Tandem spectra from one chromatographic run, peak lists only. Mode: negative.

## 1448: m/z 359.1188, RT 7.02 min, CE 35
mz,intensity
149.0421,34
179.1159,100
209.1474,27
313.0765,6
340.9958,16

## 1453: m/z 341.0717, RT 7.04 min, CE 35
mz,intensity
149.0552,100
179.0447,4
322.8972,3

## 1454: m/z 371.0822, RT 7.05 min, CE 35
mz,intensity
179.0445,100
325.1501,4

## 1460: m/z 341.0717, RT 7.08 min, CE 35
mz,intensity
131.0662,3
132.8851,3
142.9525,9
149.0220,100
179.0364,26
295.1401,5
305.1741,4
323.2862,3
324.2628,4

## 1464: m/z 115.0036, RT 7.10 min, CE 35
mz,intensity
71.0103,100

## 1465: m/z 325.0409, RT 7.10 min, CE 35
mz,intensity
115.0973,9
128.1082,6
133.1059,100
191.0865,4

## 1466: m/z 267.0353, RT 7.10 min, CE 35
mz,intensity
133.0760,100

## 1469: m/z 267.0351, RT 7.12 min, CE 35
mz,intensity
133.0732,100

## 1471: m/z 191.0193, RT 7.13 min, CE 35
mz,intensity
111.0198,15
155.0104,4
173.0650,100

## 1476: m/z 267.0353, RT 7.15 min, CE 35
mz,intensity
132.9634,100

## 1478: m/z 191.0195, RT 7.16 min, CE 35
mz,intensity
111.0157,15
155.1228,4
172.9940,100

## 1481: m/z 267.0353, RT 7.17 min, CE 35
mz,intensity
133.0271,100
220.9950,5

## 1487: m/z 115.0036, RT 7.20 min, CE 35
mz,intensity
70.9538,100

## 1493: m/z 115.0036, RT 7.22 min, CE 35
mz,intensity
70.9792,100

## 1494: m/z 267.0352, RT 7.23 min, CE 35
mz,intensity
133.0819,100
221.0384,5

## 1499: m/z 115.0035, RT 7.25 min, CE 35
mz,intensity
70.9878,100

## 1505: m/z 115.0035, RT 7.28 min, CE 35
mz,intensity
70.9884,100

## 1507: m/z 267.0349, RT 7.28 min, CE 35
mz,intensity
133.0231,100
246.9866,3

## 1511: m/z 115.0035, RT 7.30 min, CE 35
mz,intensity
70.9867,100

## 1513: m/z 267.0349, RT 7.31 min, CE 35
mz,intensity
133.0805,100
221.0692,9
247.1009,4

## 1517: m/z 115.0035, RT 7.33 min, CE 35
mz,intensity
70.9976,100

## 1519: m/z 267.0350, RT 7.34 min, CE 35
mz,intensity
133.0354,100
221.0523,10

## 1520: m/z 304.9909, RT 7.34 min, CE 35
mz,intensity
114.9993,8
133.0011,100

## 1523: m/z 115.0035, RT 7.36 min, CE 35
mz,intensity
70.9543,100

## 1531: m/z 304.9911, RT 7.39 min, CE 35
mz,intensity
115.0185,7
132.9848,100
207.1171,3

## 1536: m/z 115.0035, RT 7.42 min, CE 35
mz,intensity
71.0017,100

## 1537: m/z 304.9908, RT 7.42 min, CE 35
mz,intensity
115.0633,8
133.0016,100
207.0231,3

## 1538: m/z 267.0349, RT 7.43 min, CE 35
mz,intensity
132.9658,100
221.0722,15
222.9505,3
247.1920,8

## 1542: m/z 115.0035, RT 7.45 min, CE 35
mz,intensity
70.9638,100

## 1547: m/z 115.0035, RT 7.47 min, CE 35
mz,intensity
70.9712,100

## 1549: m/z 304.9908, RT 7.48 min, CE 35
mz,intensity
115.0549,7
132.9801,100
207.0939,5

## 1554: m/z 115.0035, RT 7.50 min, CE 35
mz,intensity
70.9881,100

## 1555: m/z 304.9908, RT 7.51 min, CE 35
mz,intensity
114.9889,8
132.9661,100
207.1506,5

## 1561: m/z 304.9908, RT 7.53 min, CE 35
mz,intensity
115.0041,7
132.9968,100
207.0442,5

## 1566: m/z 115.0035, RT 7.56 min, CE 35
mz,intensity
70.9840,100

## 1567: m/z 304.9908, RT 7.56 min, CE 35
mz,intensity
115.0719,9
133.0126,100
206.9997,6

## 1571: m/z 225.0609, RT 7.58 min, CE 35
mz,intensity
179.0577,100

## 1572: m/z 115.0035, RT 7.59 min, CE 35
mz,intensity
70.9981,100

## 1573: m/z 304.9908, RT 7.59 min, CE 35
mz,intensity
115.0201,8
132.9969,100
207.1354,4

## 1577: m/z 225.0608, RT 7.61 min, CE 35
mz,intensity
179.0212,100

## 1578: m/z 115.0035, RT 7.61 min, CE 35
mz,intensity
71.0092,100

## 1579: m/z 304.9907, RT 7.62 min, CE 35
mz,intensity
114.9879,8
133.0094,100
207.0344,4

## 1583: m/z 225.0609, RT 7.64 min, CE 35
mz,intensity
179.0107,100

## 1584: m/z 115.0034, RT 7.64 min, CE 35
mz,intensity
70.9851,100

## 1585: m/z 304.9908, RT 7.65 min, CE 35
mz,intensity
114.9956,9
133.0028,100
207.0523,4

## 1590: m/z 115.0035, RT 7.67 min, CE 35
mz,intensity
71.0131,100

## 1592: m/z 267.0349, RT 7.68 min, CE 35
mz,intensity
133.0191,100
221.0154,13
223.0469,5
247.0931,7

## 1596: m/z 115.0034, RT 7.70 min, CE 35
mz,intensity
70.9649,100

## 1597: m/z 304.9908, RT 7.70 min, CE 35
mz,intensity
115.0277,8
133.0014,100
207.0651,4

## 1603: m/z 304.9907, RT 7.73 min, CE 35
mz,intensity
115.0678,8
133.0140,100
207.0686,3

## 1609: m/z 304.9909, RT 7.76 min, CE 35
mz,intensity
115.0732,8
132.9996,100
207.1105,4

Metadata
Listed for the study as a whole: Jatropha curcas, blank sample
MS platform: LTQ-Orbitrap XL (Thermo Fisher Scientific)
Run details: tissue: fruit; organism: Jatropha curcas; dev stage: stage 4; isolate: KDRI2022_SE15_JC0004
Title: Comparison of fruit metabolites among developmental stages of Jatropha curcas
